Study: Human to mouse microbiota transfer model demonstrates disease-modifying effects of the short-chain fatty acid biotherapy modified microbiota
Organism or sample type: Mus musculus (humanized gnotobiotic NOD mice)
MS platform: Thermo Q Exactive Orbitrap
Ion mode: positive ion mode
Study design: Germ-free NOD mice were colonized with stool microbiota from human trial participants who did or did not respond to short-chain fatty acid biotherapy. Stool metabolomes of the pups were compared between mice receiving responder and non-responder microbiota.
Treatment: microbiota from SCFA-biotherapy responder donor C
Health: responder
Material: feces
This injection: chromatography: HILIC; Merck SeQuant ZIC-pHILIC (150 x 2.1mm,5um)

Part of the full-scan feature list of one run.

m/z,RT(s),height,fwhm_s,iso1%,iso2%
414.140,598,1.3e6,25,-,-
341.263,598,1.2e6,51,-,-
400.158,598,1.1e6,9,-,-
167.082,599,3.9e6,13,-,-
126.066,599,1.9e6,12,-,-
280.104,599,1.3e6,39,-,-
288.126,599,1.2e6,27,-,-
455.117,599,1.2e6,15,-,-
206.066,600,5.1e6,15,-,-
277.117,600,4.5e6,23,-,-
370.170,600,3.1e6,13,-,-
541.340,600,2.5e6,49,44,-
389.240,600,1.8e6,32,-,-
247.154,600,1.7e6,10,-,-
326.123,600,1.3e6,24,-,-
379.193,600,1.3e6,12,-,-
211.134,600,1.1e6,10,-,-
190.098,601,5.5e6,14,-,-
309.181,601,2.9e6,19,-,-
193.098,601,2.3e6,16,-,-
208.083,601,1.6e6,19,-,-
291.120,601,1.3e6,25,-,-
214.091,601,1.3e6,65,-,-
411.106,601,1.3e6,16,-,-
554.203,601,1.3e6,12,-,-
266.125,601,1.1e6,18,-,-
497.134,602,3.2e6,22,-,-
175.123,602,2.6e6,19,-,-
183.077,602,2.2e6,29,-,-
229.144,602,2.0e6,10,-,-
314.137,602,1.4e6,24,-,-
371.113,602,1.2e6,10,-,-
450.161,603,3.3e6,15,-,-
389.123,603,2.3e6,17,-,-
195.124,603,1.2e6,13,-,-
519.117,603,1.1e6,15,-,-
224.114,604,4.2e6,17,-,-
304.165,604,3.8e6,29,-,-
329.134,604,2.3e6,18,-,-
349.140,604,1.3e6,24,-,-
255.108,604,1.3e6,35,-,-
359.266,604,1.1e6,14,-,-
294.156,605,3.2e6,49,-,-
199.108,605,2.8e6,17,-,-
230.994,605,2.3e6,12,-,-
302.123,605,1.7e6,13,-,-
331.150,605,1.6e6,88,-,-
378.118,605,1.3e6,55,-,-
514.161,605,1.1e6,14,-,-
282.097,606,1.7e6,23,-,-
252.976,606,1.5e6,15,-,-
238.155,606,1.3e6,19,-,-
296.162,606,1.2e6,9,-,-
296.135,607,4.9e6,24,-,-
274.093,607,3.4e6,45,-,-
195.088,607,3.2e6,15,-,-
294.119,607,2.7e6,26,-,-
137.027,607,2.6e6,11,-,-
208.061,607,1.4e6,32,-,-
397.161,607,1.3e6,9,-,-
172.109,608,1.6e6,16,-,-
184.097,609,4.8e6,17,-,-
186.113,609,3.1e6,11,-,-
256.129,609,3.1e6,12,-,-
381.166,609,1.7e6,18,-,-
238.094,609,1.2e6,5,-,-
137.035,609,1.2e6,10,-,-
338.172,609,1.1e6,16,-,-
260.150,610,5.3e6,56,-,-
114.066,610,4.3e6,15,-,-
200.129,610,2.3e6,18,-,-
216.135,610,2.0e6,10,-,-
330.117,610,1.9e6,7,-,-
541.156,610,1.2e6,16,-,-
357.166,610,1.1e6,19,-,-
404.153,610,1.1e6,9,-,-
337.139,611,2.6e6,52,-,-
138.043,611,2.6e6,15,-,-
247.080,611,2.0e6,15,-,-
350.183,611,1.7e6,19,-,-
356.075,611,1.6e6,19,-,-
279.097,611,1.1e6,17,-,-
305.171,611,2.8e6,37,-,-
484.193,611,1.4e6,8,-,-
282.119,611,1.2e6,58,-,-
344.147,611,1.1e6,12,-,-
305.150,611,1.1e6,22,-,-
276.108,612,1.7e6,73,-,-
454.194,612,1.3e6,19,-,-
433.193,612,1.3e6,13,-,-
159.113,612,1.1e6,16,-,-
272.063,612,1.1e6,10,-,-
244.129,613,5.5e6,33,-,-
113.048,613,2.5e6,17,-,-
452.165,613,2.0e6,22,-,-
386.119,613,1.5e6,9,-,-
508.204,613,1.1e6,11,-,-
358.162,614,2.8e6,44,-,-
477.171,614,1.7e6,12,-,-
226.119,614,1.7e6,25,-,-
204.165,614,1.2e6,13,-,-
208.097,615,3.7e6,14,-,-
245.150,615,2.2e6,19,-,-
275.197,615,1.8e6,16,-,-
319.150,615,1.7e6,51,-,-
346.161,615,1.6e6,6,-,-
306.155,616,1.8e6,19,-,-
333.166,616,1.2e6,14,-,-
112.060,617,2.0e6,12,-,-
285.144,617,1.7e6,55,-,-
430.182,617,1.6e6,12,-,-
293.113,617,1.2e6,15,-,-
204.055,618,5.3e6,11,-,-
192.124,618,1.2e6,65,-,-
248.103,618,1.1e6,14,-,-
223.072,619,2.6e6,15,-,-
249.108,619,2.1e6,35,-,-
204.161,619,1.5e6,11,-,-
204.008,619,1.4e6,12,-,-
296.149,620,4.7e6,18,-,-
222.088,620,3.2e6,25,-,-
218.093,620,2.3e6,20,-,-
572.151,620,1.6e6,23,-,-
192.066,620,1.1e6,17,-,-
212.104,621,5.2e6,14,-,-
325.139,621,4.4e6,26,-,-
565.156,621,2.4e6,22,38,-
306.182,621,2.1e6,12,-,-
218.049,621,1.9e6,12,-,-
288.127,621,1.6e6,17,-,-
491.251,621,1.6e6,14,-,-
377.102,621,1.2e6,13,-,-
437.239,621,1.1e6,6,-,-
300.128,621,1.1e6,5,-,-
376.173,621,1.1e6,10,-,-
411.188,621,1.1e6,6,-,-
115.087,622,4.8e6,13,-,-
318.167,622,3.7e6,15,-,-
178.061,622,2.9e6,17,-,-
199.072,622,2.0e6,16,-,-
399.084,622,1.8e6,12,-,-
181.097,622,1.7e6,14,-,-
175.079,622,1.5e6,14,-,-
308.113,622,1.1e6,8,-,-
266.187,622,1.1e6,19,-,-
348.145,622,2.9e6,22,-,-
196.004,622,2.7e6,14,-,-
334.192,622,1.7e6,10,-,-
157.061,622,1.6e6,18,-,-
416.156,622,1.4e6,31,-,-
321.107,622,1.3e6,20,-,-
214.091,622,1.2e6,15,-,-
167.599,623,2.7e6,15,-,-
165.076,623,2.5e6,14,-,-
221.093,623,1.9e6,35,-,-
447.216,623,1.7e6,13,-,-
321.145,623,1.5e6,56,-,-
453.235,623,1.4e6,20,-,-
309.144,624,2.8e6,22,-,-
304.120,624,2.7e6,15,-,-
358.112,624,1.5e6,7,-,-
536.197,624,1.3e6,15,-,-
312.156,625,1.7e6,15,-,-
310.177,625,1.3e6,7,-,-
173.092,625,1.2e6,21,-,-
310.141,626,2.0e6,12,-,-
155.045,626,2.0e6,14,-,-
132.066,626,1.9e6,25,-,-
223.108,626,1.8e6,31,-,-
138.019,626,1.7e6,7,-,-
266.175,626,1.5e6,34,-,-
305.117,626,1.5e6,12,-,-
207.095,626,1.1e6,31,-,-
323.124,627,2.7e6,18,-,-
294.096,627,1.5e6,19,-,-
398.145,628,2.4e6,22,-,-
236.150,628,2.2e6,14,-,-
204.016,628,1.3e6,15,-,-
388.122,628,1.3e6,21,-,-
335.163,628,1.1e6,7,-,-
179.082,628,1.1e6,31,-,-
341.171,629,3.5e6,10,-,-
309.106,629,2.5e6,15,-,-
329.146,629,2.4e6,19,-,-
326.182,629,1.7e6,15,-,-
452.213,629,1.5e6,12,-,-
512.187,629,1.3e6,8,-,-
292.166,629,1.3e6,18,-,-
352.187,629,1.2e6,96,-,-
353.133,629,1.2e6,47,-,-
415.182,629,1.2e6,14,-,-
358.198,629,1.2e6,15,-,-
192.087,629,1.1e6,80,-,-
219.134,629,1.1e6,13,-,-
204.119,630,4.8e6,10,-,-
204.049,630,4.4e6,9,-,-
253.118,630,2.8e6,22,-,-
232.129,630,1.8e6,15,-,-
392.138,630,1.8e6,16,-,-
401.167,630,1.6e6,37,-,-
475.193,630,1.6e6,18,-,-
295.166,630,1.1e6,7,-,-
260.161,631,3.6e6,15,-,-
281.150,631,2.1e6,22,-,-
343.200,631,1.9e6,9,-,-
280.118,631,1.7e6,19,-,-
203.139,631,1.7e6,20,-,-
204.011,632,2.3e6,23,-,-
197.092,632,2.1e6,27,-,-
188.104,632,1.9e6,27,-,-
317.171,632,1.8e6,15,-,-
92.110,632,1.7e6,12,-,-
188.129,632,1.3e6,49,-,-
398.204,632,4.7e6,18,22,-
250.032,632,1.3e6,11,-,-
285.108,633,4.7e6,17,-,-
114.055,633,3.5e6,35,-,-
236.103,633,2.2e6,16,-,-
796.308,633,1.9e6,18,-,-
169.069,633,1.7e6,15,-,-
152.071,633,1.7e6,31,-,-
289.118,633,1.7e6,14,-,-
388.148,633,1.5e6,15,-,-
189.124,633,1.4e6,16,-,-
142.086,633,1.2e6,25,-,-
325.113,633,1.1e6,15,-,-
449.232,634,4.0e6,14,-,-
456.208,634,2.0e6,13,-,-
365.155,634,1.3e6,17,-,-
256.129,635,4.1e6,14,-,-
242.043,635,3.0e6,34,-,-
286.141,635,2.3e6,14,-,-
203.056,635,1.9e6,19,-,-
193.142,635,1.5e6,59,-,-
483.248,635,1.1e6,8,-,-
248.051,636,5.3e6,29,-,-
370.161,636,2.4e6,19,-,-
165.103,636,2.2e6,15,-,-
322.140,636,2.0e6,15,-,-
383.182,636,1.5e6,39,-,-
270.033,636,1.4e6,11,-,-
329.171,636,1.1e6,7,-,-
464.175,636,1.1e6,12,-,-
142.050,637,2.5e6,41,-,-
337.143,637,1.8e6,22,-,-
220.083,637,1.3e6,32,-,-
222.114,637,1.3e6,18,-,-
170.093,637,1.3e6,21,-,-
371.159,637,1.1e6,6,-,-
257.007,637,1.1e6,11,-,-
213.077,638,4.3e6,18,-,-
156.077,638,3.5e6,16,-,-
326.144,638,2.0e6,30,-,-
359.157,638,1.7e6,5,-,-
142.064,638,1.4e6,25,-,-
504.169,638,1.3e6,5,-,-
180.066,638,1.3e6,17,-,-
268.081,638,1.1e6,13,-,-
146.081,639,5.4e6,15,-,-
221.114,639,4.2e6,28,-,-
245.113,639,3.6e6,62,-,-
364.172,639,1.7e6,9,-,-
209.092,639,1.5e6,22,-,-
450.234,639,1.4e6,9,-,-
388.122,639,1.2e6,11,-,-
217.108,639,1.1e6,45,-,-
204.050,640,5.4e6,3,-,-
268.118,640,3.8e6,33,-,-
204.118,640,3.5e6,5,-,-
325.176,640,2.6e6,18,-,-
243.134,640,2.4e6,18,-,-
355.223,640,2.2e6,15,-,-
354.166,640,1.8e6,12,-,-
211.118,640,1.7e6,18,-,-
175.108,640,1.4e6,35,-,-
124.039,640,1.3e6,12,-,-
232.082,640,1.3e6,17,-,-
206.066,641,2.5e6,22,-,-
437.240,641,1.6e6,18,-,-
354.206,641,1.3e6,43,-,-
372.075,641,1.2e6,17,-,-
164.092,642,5.3e6,17,-,-
298.149,642,2.3e6,15,-,-
476.329,642,1.1e6,29,-,-
233.100,642,3.0e6,15,-,-
494.150,642,1.9e6,11,-,-
250.144,642,1.1e6,10,-,-
186.113,643,4.0e6,16,-,-
433.122,643,3.9e6,9,28,-
333.133,643,2.9e6,9,-,-
300.144,643,2.9e6,32,-,-
314.159,643,2.7e6,74,-,-
341.183,643,1.6e6,25,-,-
129.055,643,1.3e6,24,-,-
376.172,643,1.1e6,15,-,-
194.103,644,2.1e6,15,-,-
246.145,644,1.9e6,16,-,-
266.113,644,1.7e6,21,-,-
291.085,644,1.7e6,18,-,-
184.097,644,1.6e6,28,-,-
296.113,644,1.6e6,13,-,-
385.161,644,1.4e6,15,-,-
581.162,644,1.4e6,18,-,-
207.066,644,1.4e6,21,-,-
316.151,644,1.3e6,8,-,-
329.085,644,1.2e6,8,-,-
217.098,645,5.3e6,17,-,-
189.087,645,5.1e6,27,-,-
208.040,645,4.0e6,16,-,-
240.087,645,3.8e6,35,-,-
329.134,645,3.7e6,13,22,-
222.077,645,3.4e6,17,-,-
298.090,645,2.6e6,14,-,-
208.022,645,2.3e6,14,-,-
291.156,645,1.5e6,36,-,-
415.114,645,1.4e6,10,-,-
350.160,645,1.4e6,15,-,-
192.066,645,1.4e6,11,-,-
317.134,645,1.3e6,12,-,-
304.139,645,1.1e6,52,-,-
255.097,646,1.7e6,43,-,-
207.981,646,1.3e6,16,-,-
396.177,646,1.2e6,7,-,-
208.087,647,2.0e6,9,-,-
373.160,647,1.9e6,25,-,-
219.106,647,1.4e6,33,-,-
148.039,647,1.4e6,15,-,-
233.112,647,1.3e6,18,-,-
258.097,648,5.4e6,17,-,-
187.058,648,4.3e6,21,-,-
300.120,648,2.9e6,30,31,-
220.108,648,2.9e6,14,-,-
256.140,648,2.4e6,19,-,-
234.088,648,1.9e6,12,-,-
144.045,648,1.7e6,10,-,-
454.237,648,1.7e6,15,-,-
181.059,648,1.7e6,15,-,-
356.146,648,1.4e6,18,-,-
360.165,649,4.3e6,23,-,-
254.139,649,3.8e6,14,-,-
327.154,649,3.2e6,16,-,-
244.155,649,2.2e6,15,-,-
378.176,649,2.2e6,54,-,-
134.060,649,2.1e6,11,-,-
358.134,649,1.6e6,11,-,-
246.017,649,1.4e6,15,-,-
165.076,649,1.3e6,17,-,-
239.113,649,1.2e6,15,-,-
250.094,649,1.1e6,16,-,-
246.134,649,1.0e6,80,-,-
227.128,650,3.9e6,18,-,-
146.072,650,2.6e6,17,-,-
159.063,650,2.0e6,18,-,-
368.146,650,1.8e6,22,-,-
331.150,650,1.4e6,37,-,-
116.050,650,1.4e6,15,-,-
252.159,650,1.3e6,12,-,-
208.034,651,4.0e6,8,-,-
214.119,651,3.3e6,16,-,-
208.094,651,2.7e6,16,-,-
537.169,651,2.5e6,10,-,-
138.043,651,2.1e6,15,-,-
459.078,651,1.7e6,15,-,-
274.007,651,1.3e6,17,-,-
333.115,651,1.3e6,25,-,-
274.213,651,1.3e6,16,-,-
253.028,651,1.2e6,14,-,-
559.150,651,3.6e6,13,34,-
196.072,651,3.0e6,19,-,-
288.143,651,3.0e6,19,-,-
202.119,651,2.6e6,32,-,-
324.112,651,2.1e6,20,-,-
558.168,651,2.1e6,11,-,-
326.123,651,1.2e6,29,-,-
413.154,651,1.2e6,18,-,-
390.129,651,1.1e6,9,-,-
284.161,651,1.1e6,25,-,-
272.125,652,4.1e6,32,-,-
265.119,652,2.6e6,20,-,-
313.053,652,2.5e6,17,-,-
246.109,652,1.7e6,20,-,-
104.071,652,1.1e6,20,-,-
175.079,653,3.4e6,15,-,-
266.089,653,2.2e6,21,-,-
205.082,653,1.2e6,16,-,-
323.123,653,1.0e6,6,-,-
301.090,654,5.7e6,35,-,-
308.145,654,3.2e6,15,-,-
334.176,654,2.7e6,14,-,-
153.054,654,1.5e6,18,-,-
340.158,654,1.4e6,25,-,-
258.146,654,1.3e6,26,-,-
497.140,654,1.2e6,12,-,-
278.113,655,2.1e6,15,-,-
536.186,655,1.4e6,13,-,-
147.065,655,1.2e6,23,-,-
312.068,655,1.0e6,16,-,-
295.142,656,5.5e6,15,-,-
214.108,656,2.8e6,23,-,-
349.152,656,1.9e6,12,-,-
